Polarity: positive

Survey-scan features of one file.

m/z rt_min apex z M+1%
149.023 12.81 1.5e2 1 15
614.483 14.11 1.4e2 - -
655.276 14.41 1.5e2 - -
256.261 14.70 4.9e2 - -
637.304 14.71 1.1e3 1 39
654.332 14.71 3.0e2 1 43
270.278 14.91 1.8e2 1 24
184.986 14.95 1.6e2 - -
282.262 14.96 1.8e3 - -
283.279 14.96 7.7e2 - -
265.251 14.96 2.0e2 - -
284.287 14.96 1.4e2 - -
620.261 15.12 1.2e3 - -
1241.545 15.12 1.4e2 1 76
621.268 15.13 3.8e3 1 41
528.418 15.18 1.4e2 - -
111.016 15.20 9.0e2 - -
112.015 15.20 5.1e2 - -
494.469 15.20 1.5e2 - -
184.986 15.21 2.4e2 - -
468.439 15.21 1.5e2 - -
182.964 15.21 1.4e2 - -
669.289 15.28 3.7e2 - -
522.494 15.29 1.4e2 - -
670.292 15.32 1.7e2 - -
141.984 15.32 1.5e2 - -
100.508 15.33 2.8e2 - -
593.275 15.33 1.8e2 1 40
372.101 15.34 1.6e2 - -
510.492 15.34 1.4e2 - -
111.521 15.35 1.7e2 - -
139.988 15.35 2.9e2 - -
554.175 15.35 1.8e2 1 56
371.100 15.36 4.3e2 - -
568.188 15.36 1.6e2 1 59
524.512 15.40 1.4e2 - -
496.475 15.42 2.2e2 - -
143.961 15.42 1.5e2 - -
140.996 15.42 1.5e2 - -
494.465 15.47 1.5e2 - -
524.516 15.48 1.6e2 1 44
570.460 15.50 1.5e2 - -
496.481 15.53 1.7e2 - -
552.543 15.58 1.5e2 1 48
570.472 15.59 1.6e2 - -
538.525 15.59 1.6e2 1 48
496.476 15.60 1.8e2 - -
506.466 15.60 1.4e2 - -
522.502 15.62 2.0e2 - -
520.484 15.63 1.7e2 - -
576.545 15.65 1.4e2 - -
570.464 15.67 1.6e2 - -
552.539 15.69 1.5e2 - -
614.496 15.70 1.4e2 - -
338.341 15.70 1.4e2 - -
524.512 15.71 1.8e2 - -
528.418 15.71 1.6e2 - -
669.291 15.73 5.3e2 1 49
534.499 15.73 1.8e2 - -
572.470 15.76 1.7e2 - -
548.513 15.77 2.0e2 - -
614.500 15.77 2.0e2 - -
520.481 15.77 1.6e2 - -
468.421 15.77 1.5e2 - -
522.497 15.78 2.0e2 - -
570.466 15.79 1.9e2 - -
658.514 15.80 1.4e2 1 54
496.474 15.81 1.6e2 - -
526.432 15.82 1.4e2 - -
546.498 15.82 1.4e2 - -
536.514 15.82 2.1e2 - -
395.219 15.82 2.1e2 1 28
606.590 15.82 1.4e2 - -
562.529 15.84 2.0e2 - -
482.434 15.85 2.1e2 - -
550.530 15.85 2.1e2 1 57
510.495 15.85 2.0e2 - -
508.483 15.87 1.9e2 - -
408.926 15.87 1.7e2 1 33
560.514 15.87 1.5e2 - -
600.520 15.87 1.4e2 - -
524.513 15.88 2.1e2 - -
572.469 15.89 2.0e2 - -
454.384 15.90 1.5e2 - -
552.544 15.94 2.0e2 - -
454.383 15.95 1.7e2 - -
588.544 15.97 1.4e2 - -
538.528 15.98 2.2e2 - -
590.561 15.98 1.7e2 - -
285.297 16.00 3.0e2 1 15
576.544 16.00 1.9e2 - -
540.542 16.00 1.4e2 - -
284.289 16.01 1.0e3 - -
554.557 16.02 1.4e2 1 45
550.527 16.03 2.2e2 - -
594.589 16.03 1.6e2 1 47
564.543 16.04 2.2e2 - -
550.533 16.04 2.0e2 - -
310.290 16.06 2.1e3 - -
531.415 16.06 2.9e2 - -
293.283 16.06 2.2e2 - -
482.429 16.06 2.0e2 - -
566.559 16.06 1.9e2 - -
311.311 16.06 1.1e3 - -
620.605 16.06 1.9e2 - -
614.502 16.06 1.9e2 - -
310.737 16.06 1.6e2 - -
445.325 16.06 1.4e2 - -
619.604 16.07 2.1e2 - -
574.526 16.08 1.5e2 - -
312.315 16.09 1.7e2 - -
454.379 16.13 1.7e2 - -
580.572 16.14 1.7e2 - -
560.508 16.15 1.4e2 - -
572.458 16.16 1.9e2 - -
606.589 16.16 1.4e2 - -
531.428 16.19 1.6e2 - -
336.321 16.21 1.0e3 1 31
319.297 16.21 2.4e2 1 33
568.575 16.22 1.4e2 1 39
614.493 16.23 1.9e2 - -
592.575 16.23 1.7e2 - -
580.575 16.26 1.6e2 - -
604.575 16.27 1.5e2 - -
600.508 16.28 1.4e2 - -
642.210 16.29 3.3e2 1 57
371.102 16.29 1.8e2 - -
628.196 16.30 6.4e2 1 65
572.440 16.30 1.4e2 - -
528.417 16.30 2.0e2 - -
552.544 16.31 1.8e2 1 46
536.509 16.31 1.5e2 - -
697.446 16.31 1.4e2 1 52
566.552 16.33 1.6e2 - -
468.390 16.33 1.5e2 - -
606.592 16.34 1.7e2 - -
526.425 16.35 1.5e2 - -
607.274 16.36 6.9e3 - -
608.297 16.36 3.5e3 1 26
1213.582 16.36 9.7e2 1 69
639.282 16.36 3.0e2 1 49
1212.573 16.36 2.8e2 - -
606.282 16.36 1.6e3 - -
629.271 16.36 3.2e2 - -
655.277 16.36 3.2e2 1 54
608.585 16.36 2.1e2 - -
468.405 16.37 1.6e2 - -
609.569 16.37 1.4e2 - -
536.517 16.39 1.5e2 - -
594.587 16.39 1.4e2 - -
925.644 16.39 1.4e2 - -
926.606 16.40 1.8e2 1 50
438.385 16.40 1.4e2 - -
573.463 16.41 1.4e2 - -
101.070 16.42 4.0e2 - -
876.667 16.42 1.8e2 1 58
881.620 16.42 1.8e2 1 48
832.638 16.44 2.6e2 1 48
606.590 16.44 1.5e2 - -
837.596 16.46 1.8e2 - -
454.377 16.46 1.5e2 - -
556.446 16.46 1.4e2 - -
590.557 16.47 1.5e2 1 60
531.428 16.47 1.4e2 - -
468.395 16.47 1.4e2 - -
788.611 16.48 3.0e2 1 50
550.524 16.48 1.5e2 - -
424.368 16.48 1.5e2 - -
793.567 16.49 1.9e2 - -
562.520 16.51 1.4e2 - -
618.587 16.51 1.4e2 - -
744.585 16.52 4.0e2 1 48
526.432 16.52 1.7e2 - -
440.361 16.53 2.2e2 - -
482.418 16.53 1.8e2 - -
749.545 16.53 1.5e2 1 61
700.560 16.54 4.6e2 1 44
705.520 16.55 1.6e2 1 50
445.325 16.55 1.4e2 - -
447.321 16.56 2.9e2 - -
656.532 16.58 4.7e2 1 50
454.380 16.58 1.8e2 - -
661.496 16.59 1.6e2 1 52
600.502 16.59 1.5e2 - -
612.507 16.60 4.7e2 1 46
658.522 16.60 2.0e2 - -
617.469 16.61 1.4e2 - -
573.440 16.62 1.8e2 - -
580.567 16.63 1.6e2 - -
568.478 16.64 3.8e2 1 50
524.463 16.65 3.5e2 1 49
538.496 16.65 2.0e2 - -
494.449 16.65 1.7e2 1 53
529.421 16.66 2.2e2 - -
526.432 16.66 1.8e2 - -
441.356 16.66 1.8e2 - -
485.381 16.67 2.5e2 1 37
480.424 16.67 1.8e2 - -
401.286 16.67 1.6e2 1 33
480.430 16.68 2.0e2 1 49
